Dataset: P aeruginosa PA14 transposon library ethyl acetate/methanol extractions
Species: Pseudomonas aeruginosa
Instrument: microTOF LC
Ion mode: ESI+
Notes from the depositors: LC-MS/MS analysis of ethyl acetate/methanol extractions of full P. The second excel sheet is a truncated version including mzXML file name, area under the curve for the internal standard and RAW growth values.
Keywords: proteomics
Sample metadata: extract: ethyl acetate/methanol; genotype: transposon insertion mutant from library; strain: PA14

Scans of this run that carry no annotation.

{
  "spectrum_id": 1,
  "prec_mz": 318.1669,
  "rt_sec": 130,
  "m_z": [70.063, 84.078, 97.074, 116.073, 120.078, 121.082, 125.070, 129.101, 130.073, 135.091, 136.071, 147.112, 153.101, 158.060, 181.101, 199.116, 203.114, 217.137, 227.116, 244.164, 245.162, 252.150, 255.113, 256.105, 282.153, 283.134, 300.172, 301.175],
  "h": [17, 31, 6, 11, 27, 7, 22, 8, 23, 8, 7, 28, 29, 7, 16, 9, 8, 12, 58, 26, 14, 7, 30, 9, 12, 8, 100, 14]
}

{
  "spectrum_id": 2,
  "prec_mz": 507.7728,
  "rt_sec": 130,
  "m_z": [110.072, 155.091, 181.096, 183.149, 191.082, 208.106, 209.089, 217.117, 218.117, 226.114, 235.124, 237.114, 246.123, 249.095, 266.125, 314.172, 315.177, 318.156, 327.146, 328.181, 345.171, 346.154, 363.175, 473.228, 474.209, 475.213, 476.252, 492.242],
  "h": [18, 19, 13, 10, 21, 13, 15, 100, 14, 17, 12, 11, 14, 12, 42, 83, 11, 10, 11, 34, 22, 36, 44, 16, 24, 12, 10, 12]
}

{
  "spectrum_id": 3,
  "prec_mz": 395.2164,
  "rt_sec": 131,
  "m_z": [70.064, 71.070, 110.071, 155.092, 168.092, 176.081, 181.089, 183.141, 217.119, 225.142, 235.126, 244.132, 245.123, 249.099, 252.120, 254.117, 266.123, 276.186, 296.157, 300.156, 314.171, 322.172, 334.184, 345.171, 346.170, 363.178, 368.206, 393.210],
  "h": [20, 9, 66, 73, 8, 12, 7, 9, 35, 7, 9, 11, 11, 31, 10, 7, 100, 7, 9, 9, 11, 13, 9, 11, 8, 10, 7, 14]
}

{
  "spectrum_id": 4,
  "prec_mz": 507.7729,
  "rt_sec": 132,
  "m_z": [70.065, 110.072, 155.091, 183.149, 191.079, 208.111, 217.117, 218.123, 221.100, 235.118, 237.121, 246.121, 266.125, 272.140, 314.171, 315.179, 327.157, 328.177, 345.163, 346.157, 363.176, 364.179, 446.219, 473.223, 474.206, 475.218, 476.260, 491.238],
  "h": [9, 16, 20, 9, 11, 15, 100, 11, 8, 14, 11, 9, 35, 8, 57, 11, 10, 15, 24, 13, 31, 7, 11, 14, 27, 9, 7, 13]
}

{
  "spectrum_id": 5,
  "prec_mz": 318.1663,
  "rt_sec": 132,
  "m_z": [70.064, 71.070, 84.082, 98.061, 102.087, 120.078, 125.072, 130.066, 147.113, 153.103, 158.059, 181.098, 186.094, 199.118, 200.096, 203.119, 209.116, 217.132, 226.158, 227.119, 244.167, 245.135, 254.130, 255.117, 283.134, 300.170, 301.177, 310.151],
  "h": [14, 7, 15, 9, 12, 12, 14, 12, 21, 31, 14, 22, 9, 9, 8, 12, 7, 23, 12, 51, 42, 7, 11, 21, 12, 100, 16, 8]
}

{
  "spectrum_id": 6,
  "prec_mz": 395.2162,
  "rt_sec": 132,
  "m_z": [70.066, 86.093, 110.071, 111.079, 155.092, 156.095, 166.090, 168.092, 181.102, 183.149, 199.107, 217.117, 221.103, 248.118, 249.099, 250.102, 266.123, 267.125, 300.141, 302.158, 314.174, 322.172, 328.134, 339.209, 342.002, 345.165, 363.175, 393.210],
  "h": [22, 9, 62, 9, 94, 8, 11, 9, 14, 21, 15, 69, 11, 25, 41, 18, 100, 24, 12, 13, 24, 9, 13, 12, 9, 10, 25, 78]
}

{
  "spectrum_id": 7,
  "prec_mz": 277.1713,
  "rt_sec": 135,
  "m_z": [70.065, 72.078, 84.043, 86.091, 98.056, 110.069, 121.061, 126.063, 130.052, 131.006, 147.072, 151.123, 152.080, 152.167, 153.143, 167.151, 169.134, 171.147, 178.044, 183.149, 184.154, 197.126, 211.141, 212.104, 227.103, 228.097, 244.124, 264.203],
  "h": [33, 7, 35, 9, 16, 17, 7, 8, 24, 8, 15, 18, 8, 10, 8, 8, 37, 8, 8, 100, 30, 16, 75, 8, 17, 15, 22, 12]
}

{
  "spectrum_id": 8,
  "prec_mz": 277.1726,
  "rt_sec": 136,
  "m_z": [70.065, 84.045, 86.094, 98.057, 115.088, 116.074, 124.088, 130.050, 140.140, 147.075, 151.122, 154.146, 165.137, 166.056, 169.131, 183.149, 184.149, 185.077, 195.146, 197.129, 199.111, 211.141, 212.154, 219.241, 227.099, 244.128, 264.206, 265.199],
  "h": [39, 21, 26, 11, 6, 4, 4, 16, 5, 18, 7, 4, 7, 5, 49, 100, 14, 4, 6, 21, 6, 67, 7, 5, 17, 35, 11, 5]
}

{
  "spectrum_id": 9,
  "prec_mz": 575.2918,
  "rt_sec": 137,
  "m_z": [120.080, 121.089, 188.107, 198.129, 211.144, 216.101, 217.132, 218.132, 226.116, 234.108, 244.132, 245.129, 246.133, 313.143, 321.146, 323.169, 331.161, 332.154, 342.173, 362.159, 428.214, 429.212, 430.222, 447.251, 462.230, 470.248, 471.233, 530.276],
  "h": [53, 7, 6, 20, 11, 24, 100, 13, 51, 15, 15, 52, 8, 16, 11, 17, 67, 15, 8, 9, 92, 24, 10, 25, 8, 9, 6, 8]
}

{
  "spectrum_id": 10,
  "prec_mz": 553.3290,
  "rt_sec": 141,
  "m_z": [70.062, 147.074, 169.129, 183.151, 184.146, 197.126, 199.106, 211.143, 212.103, 227.102, 229.152, 230.115, 231.118, 244.129, 245.119, 267.131, 280.166, 302.121, 308.159, 309.137, 310.207, 312.163, 324.189, 325.188, 326.201, 343.196, 440.251],
  "h": [9, 15, 6, 10, 7, 8, 5, 57, 18, 5, 39, 97, 20, 100, 18, 4, 5, 4, 6, 7, 5, 4, 5, 12, 4, 4, 5]
}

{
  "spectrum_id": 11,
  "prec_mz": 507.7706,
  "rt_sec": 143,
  "m_z": [111.079, 155.088, 181.096, 191.079, 208.108, 213.123, 217.119, 229.143, 237.119, 245.117, 246.121, 255.112, 263.138, 266.121, 272.141, 295.141, 314.168, 315.174, 319.686, 328.165, 345.161, 346.152, 351.138, 363.177, 392.156, 443.220, 474.198, 475.222],
  "h": [19, 17, 27, 20, 31, 29, 100, 21, 26, 16, 22, 18, 18, 29, 21, 28, 30, 27, 19, 29, 21, 27, 16, 38, 17, 18, 51, 16]
}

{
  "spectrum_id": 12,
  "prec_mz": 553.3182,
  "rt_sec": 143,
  "m_z": [70.074, 116.071, 167.081, 169.096, 183.151, 184.106, 211.144, 212.100, 213.110, 228.132, 229.152, 230.114, 233.120, 244.131, 245.115, 267.136, 303.163, 308.156, 309.143, 310.212, 318.160, 325.187, 326.200, 337.150, 344.204, 377.204, 440.253, 553.321],
  "h": [8, 11, 13, 10, 29, 14, 32, 44, 11, 13, 100, 44, 11, 64, 26, 8, 10, 11, 15, 9, 8, 13, 12, 8, 11, 8, 21, 12]
}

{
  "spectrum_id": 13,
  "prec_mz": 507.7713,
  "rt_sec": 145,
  "m_z": [70.063, 110.073, 155.094, 181.096, 182.098, 191.081, 208.109, 217.117, 227.116, 235.122, 237.114, 245.090, 246.121, 266.120, 282.147, 300.150, 314.170, 320.164, 327.159, 328.167, 328.683, 345.166, 346.148, 363.175, 392.173, 443.240, 473.216, 474.218],
  "h": [19, 35, 14, 48, 16, 20, 25, 100, 12, 20, 12, 27, 34, 40, 12, 14, 70, 13, 18, 38, 13, 13, 37, 43, 18, 15, 18, 18]
}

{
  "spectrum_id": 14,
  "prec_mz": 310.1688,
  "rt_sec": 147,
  "m_z": [70.063, 84.079, 98.056, 103.047, 104.050, 120.080, 129.098, 130.087, 147.113, 148.074, 154.067, 159.084, 193.106, 194.046, 209.126, 217.133, 220.071, 224.090, 226.160, 227.126, 244.164, 245.163, 246.164, 255.104, 256.082, 263.128, 300.173, 301.176],
  "h": [33, 36, 7, 7, 13, 54, 8, 22, 49, 7, 9, 7, 6, 6, 22, 58, 7, 9, 15, 6, 100, 15, 11, 7, 8, 8, 12, 13]
}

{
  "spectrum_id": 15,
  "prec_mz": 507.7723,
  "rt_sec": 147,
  "m_z": [110.070, 120.079, 155.093, 181.097, 192.089, 207.109, 209.090, 213.128, 214.116, 217.115, 218.125, 227.116, 235.124, 237.117, 245.118, 255.108, 266.120, 283.109, 296.156, 314.174, 328.168, 345.170, 346.151, 363.179, 446.208, 473.234, 474.206, 491.247],
  "h": [20, 17, 21, 30, 18, 15, 19, 31, 16, 100, 16, 21, 24, 17, 20, 41, 35, 15, 19, 56, 29, 17, 41, 16, 17, 19, 45, 18]
}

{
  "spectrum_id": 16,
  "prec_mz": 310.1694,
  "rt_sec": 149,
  "m_z": [70.063, 84.080, 104.052, 120.079, 129.100, 130.088, 147.112, 153.103, 181.126, 209.126, 217.133, 218.140, 219.144, 226.156, 227.148, 244.164, 245.161, 300.171, 301.176],
  "h": [40, 19, 29, 27, 13, 18, 43, 10, 8, 7, 68, 9, 5, 30, 5, 100, 14, 10, 4]
}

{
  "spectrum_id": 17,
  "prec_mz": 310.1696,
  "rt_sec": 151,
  "m_z": [70.065, 71.070, 84.080, 104.054, 120.081, 121.088, 129.101, 130.084, 147.112, 153.100, 181.093, 217.131, 218.131, 226.151, 227.149, 244.165, 245.162, 300.168],
  "h": [18, 5, 14, 7, 34, 6, 7, 13, 35, 5, 4, 50, 5, 20, 7, 100, 15, 16]
}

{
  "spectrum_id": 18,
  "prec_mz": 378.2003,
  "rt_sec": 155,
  "m_z": [70.066, 73.028, 86.095, 115.089, 120.081, 138.088, 149.069, 157.056, 167.083, 175.072, 183.149, 184.115, 185.095, 195.076, 201.122, 202.109, 203.067, 211.137, 212.104, 213.116, 229.157, 230.152, 239.140, 252.130, 263.144, 270.164, 284.030, 309.150],
  "h": [21, 10, 17, 19, 12, 10, 10, 10, 58, 30, 55, 17, 19, 13, 32, 10, 30, 12, 100, 12, 83, 18, 22, 10, 18, 10, 10, 33]
}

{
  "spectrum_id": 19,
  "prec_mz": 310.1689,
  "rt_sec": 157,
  "m_z": [70.064, 84.079, 104.052, 112.075, 115.084, 119.050, 120.081, 129.108, 136.073, 147.112, 149.092, 152.080, 159.084, 167.110, 169.085, 181.086, 206.127, 217.135, 218.143, 223.137, 226.148, 227.137, 244.165, 245.167, 246.164, 300.173, 301.180, 310.173],
  "h": [31, 24, 18, 8, 10, 7, 70, 13, 8, 32, 8, 10, 8, 8, 7, 8, 7, 67, 24, 9, 31, 24, 100, 25, 8, 35, 8, 9]
}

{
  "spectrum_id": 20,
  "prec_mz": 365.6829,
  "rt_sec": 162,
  "m_z": [70.063, 71.070, 84.046, 94.070, 104.056, 120.081, 122.060, 127.031, 129.102, 133.093, 147.116, 156.075, 167.083, 168.089, 174.061, 209.121, 211.135, 217.133, 218.120, 226.149, 227.151, 233.140, 238.081, 244.165, 245.129, 254.118, 294.153, 358.136],
  "h": [12, 14, 9, 7, 13, 19, 8, 8, 8, 8, 25, 8, 67, 18, 8, 7, 7, 70, 8, 23, 8, 9, 7, 100, 12, 8, 7, 8]
}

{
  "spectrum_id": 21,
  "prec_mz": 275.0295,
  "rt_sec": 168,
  "m_z": [84.076, 123.007, 124.032, 134.058, 137.004, 140.968, 155.996, 159.068, 167.077, 169.068, 171.063, 174.061, 175.063, 175.122, 178.036, 184.078, 200.140, 203.018, 206.090, 212.062, 215.024, 231.062, 234.007, 249.023, 256.107, 258.147, 262.002, 275.029],
  "h": [5, 3, 4, 4, 3, 7, 8, 5, 4, 3, 4, 4, 8, 4, 4, 4, 7, 4, 4, 4, 5, 5, 6, 3, 5, 8, 4, 100]
}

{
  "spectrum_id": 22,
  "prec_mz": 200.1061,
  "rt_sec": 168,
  "m_z": [95.050, 113.035, 116.047, 146.053, 154.059, 155.074, 156.084, 158.060, 159.064, 160.079, 162.086, 167.077, 168.083, 169.085, 170.076, 171.998, 172.075, 173.081, 174.970, 175.966, 176.974, 184.076, 185.083, 186.085, 200.107],
  "h": [5, 6, 8, 5, 6, 7, 5, 5, 33, 7, 5, 6, 11, 7, 13, 4, 18, 24, 13, 5, 6, 100, 51, 6, 97]
}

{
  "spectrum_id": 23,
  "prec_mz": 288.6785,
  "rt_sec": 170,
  "m_z": [110.071, 111.072, 116.070, 117.069, 121.047, 132.080, 136.118, 145.050, 154.099, 158.017, 178.133, 183.106, 223.158, 224.161, 226.070, 230.104, 251.153, 252.158, 258.112, 267.061, 270.185],
  "h": [100, 8, 16, 6, 10, 9, 7, 8, 9, 6, 47, 8, 39, 14, 14, 10, 8, 12, 5, 9, 13]
}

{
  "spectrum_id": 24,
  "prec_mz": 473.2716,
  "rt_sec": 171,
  "m_z": [70.068, 102.053, 116.071, 162.105, 167.118, 181.135, 183.153, 201.124, 216.138, 217.133, 227.174, 229.152, 230.160, 245.131, 247.038, 248.048, 254.138, 263.135, 284.214, 285.128, 293.224, 303.175, 307.217, 328.164, 360.176, 376.212, 382.120, 455.176],
  "h": [12, 6, 5, 5, 5, 5, 10, 5, 5, 35, 6, 100, 6, 7, 13, 5, 5, 10, 5, 5, 5, 5, 5, 5, 5, 13, 6, 5]
}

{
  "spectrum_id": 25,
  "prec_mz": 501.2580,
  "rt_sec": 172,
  "m_z": [70.066, 120.086, 136.077, 155.081, 183.150, 211.148, 213.090, 217.133, 218.132, 229.104, 230.112, 231.122, 233.128, 234.132, 240.172, 245.133, 252.135, 261.125, 262.139, 269.157, 301.196, 313.189, 318.147, 329.188, 337.223, 365.212, 399.199, 408.187],
  "h": [12, 7, 16, 46, 57, 7, 28, 21, 7, 7, 100, 8, 25, 6, 11, 12, 16, 25, 6, 6, 11, 6, 7, 9, 36, 16, 10, 9]
}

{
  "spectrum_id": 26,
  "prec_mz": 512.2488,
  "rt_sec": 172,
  "m_z": [119.049, 120.079, 136.074, 137.079, 148.043, 156.076, 165.163, 183.149, 202.102, 215.116, 217.132, 218.141, 230.118, 233.122, 245.127, 261.124, 291.133, 302.154, 359.214, 383.691, 384.691, 386.217, 405.212, 415.124, 430.181, 462.221, 502.270, 506.271],
  "h": [16, 17, 86, 19, 12, 13, 12, 17, 11, 13, 100, 21, 26, 34, 22, 33, 15, 20, 20, 12, 13, 14, 12, 15, 11, 15, 27, 17]
}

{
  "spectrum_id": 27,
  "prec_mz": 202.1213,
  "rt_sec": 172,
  "m_z": [131.069, 158.062, 159.068, 160.073, 172.076, 175.058, 202.122],
  "h": [6, 7, 100, 42, 6, 5, 60]
}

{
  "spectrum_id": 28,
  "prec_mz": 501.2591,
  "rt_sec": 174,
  "m_z": [70.065, 120.078, 136.074, 155.082, 183.145, 188.113, 204.140, 213.086, 217.133, 224.140, 230.113, 231.110, 233.128, 240.167, 245.128, 246.129, 252.136, 261.123, 262.118, 301.192, 329.182, 337.224, 365.222, 387.193, 408.194, 448.267, 476.248, 484.284],
  "h": [16, 10, 34, 80, 16, 7, 12, 70, 35, 7, 100, 8, 39, 15, 19, 8, 21, 27, 12, 14, 13, 37, 13, 7, 12, 7, 8, 9]
}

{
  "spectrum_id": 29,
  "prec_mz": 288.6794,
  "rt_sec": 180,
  "m_z": [68.050, 70.061, 95.058, 98.049, 110.070, 111.077, 116.074, 143.091, 158.056, 163.023, 178.134, 185.078, 186.099, 193.141, 201.042, 206.129, 223.152, 224.157, 250.110, 251.152, 266.072, 268.103, 270.184, 271.191, 286.180],
  "h": [5, 5, 9, 4, 100, 11, 16, 6, 4, 5, 37, 8, 6, 5, 5, 10, 49, 8, 5, 17, 5, 5, 14, 4, 15]
}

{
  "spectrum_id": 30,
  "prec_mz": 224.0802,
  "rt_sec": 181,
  "m_z": [130.037, 152.050, 153.043, 170.064, 179.057, 180.062, 181.072, 182.081, 207.056, 208.061],
  "h": [6, 7, 7, 7, 100, 11, 7, 4, 33, 8]
}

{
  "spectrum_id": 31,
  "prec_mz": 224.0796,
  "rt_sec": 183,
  "m_z": [152.048, 179.060, 180.063, 181.072, 207.055, 208.055],
  "h": [4, 100, 13, 6, 31, 7]
}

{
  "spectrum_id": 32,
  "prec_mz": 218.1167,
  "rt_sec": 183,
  "m_z": [68.008, 115.050, 116.049, 118.057, 130.065, 136.021, 145.049, 146.059, 147.064, 148.074, 158.057, 158.959, 159.067, 160.058, 162.057, 172.081, 175.062, 176.060, 177.084, 186.088, 187.100, 189.974, 200.106, 204.009, 216.094, 218.115],
  "h": [6, 7, 8, 8, 6, 8, 7, 12, 6, 5, 18, 5, 100, 9, 12, 5, 52, 11, 5, 22, 5, 5, 7, 5, 6, 96]
}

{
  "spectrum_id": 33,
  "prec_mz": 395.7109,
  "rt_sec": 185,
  "m_z": [70.064, 91.053, 120.073, 127.086, 129.035, 130.087, 132.080, 136.074, 137.078, 146.087, 155.086, 158.104, 173.086, 176.059, 217.133, 218.142, 229.151, 230.162, 233.124, 234.123, 235.139, 245.128, 246.128, 257.134, 261.125, 266.124, 348.169, 365.202],
  "h": [34, 8, 17, 13, 10, 9, 13, 100, 9, 8, 24, 11, 10, 9, 51, 13, 17, 9, 42, 13, 8, 59, 20, 10, 22, 8, 8, 8]
}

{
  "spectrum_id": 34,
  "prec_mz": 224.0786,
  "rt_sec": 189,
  "m_z": [102.034, 120.039, 130.044, 137.968, 152.041, 153.064, 170.064, 171.055, 178.028, 179.057, 180.058, 204.036, 207.054, 208.058],
  "h": [10, 9, 7, 5, 7, 9, 7, 11, 20, 100, 19, 11, 45, 5]
}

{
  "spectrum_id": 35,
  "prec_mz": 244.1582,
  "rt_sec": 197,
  "m_z": [91.053, 116.931, 120.060, 144.038, 146.060, 147.068, 158.056, 159.066, 160.066, 162.061, 168.091, 172.075, 175.067, 176.068, 184.074, 186.063, 196.085, 200.101, 209.074, 226.089, 227.145, 242.150],
  "h": [11, 8, 10, 9, 16, 13, 19, 100, 12, 11, 14, 18, 8, 13, 30, 21, 13, 13, 11, 14, 8, 14]
}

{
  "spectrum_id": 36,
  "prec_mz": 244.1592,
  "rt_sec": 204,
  "m_z": [126.084, 145.049, 146.064, 158.061, 159.071, 160.069, 162.052, 172.071, 173.086, 174.052, 184.078, 185.078, 186.088, 187.095, 197.095, 198.089, 200.077, 210.094, 212.099, 216.110, 242.157],
  "h": [6, 11, 7, 14, 100, 14, 12, 22, 9, 25, 32, 9, 20, 8, 9, 6, 6, 15, 6, 12, 15]
}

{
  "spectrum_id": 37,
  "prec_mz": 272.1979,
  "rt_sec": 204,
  "m_z": [91.053, 145.049, 147.060, 159.067, 159.921, 160.074, 172.074, 173.070, 175.054, 176.077, 184.074, 185.083, 186.088, 199.095, 204.072, 214.090, 215.117, 225.170, 227.097, 228.145, 256.184, 258.147, 270.182, 272.200],
  "h": [6, 8, 5, 33, 6, 4, 34, 5, 6, 7, 19, 13, 16, 7, 9, 6, 5, 8, 7, 6, 7, 5, 35, 100]
}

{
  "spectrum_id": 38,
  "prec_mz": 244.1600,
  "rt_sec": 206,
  "m_z": [120.074, 130.063, 142.071, 143.060, 145.057, 146.057, 147.069, 154.067, 159.068, 160.063, 172.073, 173.086, 174.052, 175.082, 176.068, 177.033, 183.069, 184.074, 186.071, 187.060, 198.089, 200.104, 210.089, 212.105, 214.100, 216.095, 227.077, 242.155],
  "h": [5, 7, 5, 4, 6, 8, 6, 9, 100, 8, 29, 7, 12, 7, 5, 4, 6, 22, 11, 5, 13, 5, 10, 5, 5, 4, 6, 8]
}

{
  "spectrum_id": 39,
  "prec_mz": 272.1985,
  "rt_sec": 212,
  "m_z": [93.078, 106.065, 131.071, 144.038, 145.054, 159.069, 161.076, 162.058, 168.081, 169.083, 172.077, 173.083, 175.080, 184.077, 185.081, 186.045, 198.053, 201.075, 212.109, 250.978, 252.140, 256.174, 270.184, 272.199],
  "h": [6, 7, 6, 6, 6, 46, 7, 7, 5, 7, 28, 10, 9, 29, 17, 5, 7, 6, 4, 6, 7, 7, 81, 100]
}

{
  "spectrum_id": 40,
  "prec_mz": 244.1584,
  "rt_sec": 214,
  "m_z": [89.027, 116.044, 117.000, 120.046, 130.044, 143.068, 146.060, 156.079, 158.061, 159.068, 160.069, 172.075, 173.083, 175.066, 176.062, 178.095, 184.074, 185.081, 186.091, 187.060, 188.064, 189.071, 195.060, 200.095, 201.095, 212.111, 213.112, 242.154],
  "h": [6, 12, 7, 6, 9, 6, 15, 6, 17, 100, 29, 58, 15, 20, 10, 10, 52, 36, 12, 7, 12, 9, 7, 9, 9, 15, 7, 25]
}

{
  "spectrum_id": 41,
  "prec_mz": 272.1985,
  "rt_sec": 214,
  "m_z": [96.078, 130.066, 136.080, 147.068, 159.067, 160.066, 168.083, 170.089, 172.075, 173.080, 175.061, 184.074, 185.079, 186.086, 188.081, 198.080, 199.094, 200.066, 202.101, 230.113, 256.178, 258.157, 270.186, 272.202],
  "h": [6, 7, 7, 6, 30, 4, 6, 7, 40, 14, 15, 41, 17, 22, 7, 5, 15, 4, 5, 6, 6, 4, 40, 100]
}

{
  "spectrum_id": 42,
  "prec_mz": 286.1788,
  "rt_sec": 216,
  "m_z": [85.096, 120.060, 144.084, 158.056, 158.987, 159.068, 160.079, 163.048, 168.091, 171.082, 172.073, 174.052, 175.059, 176.072, 184.073, 186.087, 198.089, 211.098, 212.749, 213.131, 240.141, 256.154, 268.196, 269.221, 270.182, 271.187, 284.179, 286.180],
  "h": [10, 6, 6, 16, 6, 46, 7, 9, 8, 10, 23, 11, 17, 9, 36, 14, 45, 7, 13, 8, 7, 9, 11, 9, 50, 28, 10, 100]
}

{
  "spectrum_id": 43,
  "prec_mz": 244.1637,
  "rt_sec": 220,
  "m_z": [121.082, 145.049, 146.059, 158.056, 159.066, 160.072, 168.081, 172.078, 173.076, 174.053, 174.978, 175.057, 184.077, 185.081, 186.068, 188.070, 196.084, 198.090, 242.151, 244.168],
  "h": [3, 4, 8, 3, 64, 9, 9, 18, 5, 13, 3, 6, 13, 6, 4, 5, 3, 9, 21, 100]
}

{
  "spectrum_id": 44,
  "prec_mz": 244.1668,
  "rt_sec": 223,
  "m_z": [120.049, 146.054, 158.062, 159.067, 160.069, 172.075, 173.081, 174.057, 175.062, 176.076, 184.074, 185.080, 186.088, 198.095, 242.155, 244.168],
  "h": [4, 5, 4, 76, 7, 25, 5, 6, 16, 3, 18, 6, 6, 4, 7, 100]
}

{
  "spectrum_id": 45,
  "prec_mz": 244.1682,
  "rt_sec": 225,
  "m_z": [130.060, 146.056, 158.058, 159.068, 160.069, 162.053, 172.075, 173.079, 174.058, 175.061, 184.075, 185.084, 186.084, 188.071, 242.154, 244.169],
  "h": [2, 2, 3, 45, 5, 2, 23, 4, 3, 4, 17, 7, 4, 3, 10, 100]
}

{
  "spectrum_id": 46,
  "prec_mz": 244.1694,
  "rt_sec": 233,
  "m_z": [130.071, 146.056, 159.068, 160.072, 168.081, 172.074, 173.081, 175.059, 184.075, 185.087, 198.077, 242.154, 244.169],
  "h": [3, 3, 55, 6, 2, 19, 4, 5, 17, 5, 2, 9, 100]
}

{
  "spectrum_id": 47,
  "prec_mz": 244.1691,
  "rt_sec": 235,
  "m_z": [146.057, 147.067, 158.060, 159.067, 160.073, 172.075, 173.081, 175.062, 184.074, 185.084, 186.077, 242.152, 244.168],
  "h": [4, 3, 3, 55, 6, 21, 7, 5, 20, 6, 5, 12, 100]
}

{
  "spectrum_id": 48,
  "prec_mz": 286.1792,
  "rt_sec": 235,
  "m_z": [144.045, 146.053, 158.066, 159.066, 160.073, 162.054, 172.075, 174.058, 175.064, 176.071, 183.065, 184.074, 185.080, 186.063, 188.068, 197.086, 198.091, 199.087, 200.104, 210.089, 212.107, 213.112, 227.078, 240.130, 268.173, 270.188, 284.185, 286.180],
  "h": [5, 8, 16, 47, 13, 32, 22, 10, 39, 16, 22, 61, 24, 26, 10, 12, 75, 7, 5, 6, 13, 5, 8, 8, 6, 22, 12, 100]
}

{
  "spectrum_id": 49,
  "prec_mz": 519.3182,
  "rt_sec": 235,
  "m_z": [258.150, 260.165, 261.167],
  "h": [17, 100, 18]
}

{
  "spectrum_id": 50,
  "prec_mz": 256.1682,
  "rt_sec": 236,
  "m_z": [130.071, 145.055, 146.060, 147.065, 158.060, 159.068, 160.072, 162.055, 168.083, 170.069, 172.073, 174.051, 175.063, 183.067, 184.074, 185.082, 186.056, 188.076, 198.090, 199.095, 201.070, 210.097, 212.107, 226.121, 240.144, 252.956],
  "h": [6, 7, 13, 7, 28, 58, 13, 16, 8, 5, 30, 14, 16, 40, 65, 18, 27, 11, 100, 12, 6, 8, 13, 5, 6, 6]
}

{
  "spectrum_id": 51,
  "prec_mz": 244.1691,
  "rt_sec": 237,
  "m_z": [158.060, 159.068, 160.069, 168.080, 172.076, 173.082, 184.075, 185.082, 186.082, 242.155, 244.169],
  "h": [4, 67, 8, 6, 28, 4, 47, 19, 9, 27, 100]
}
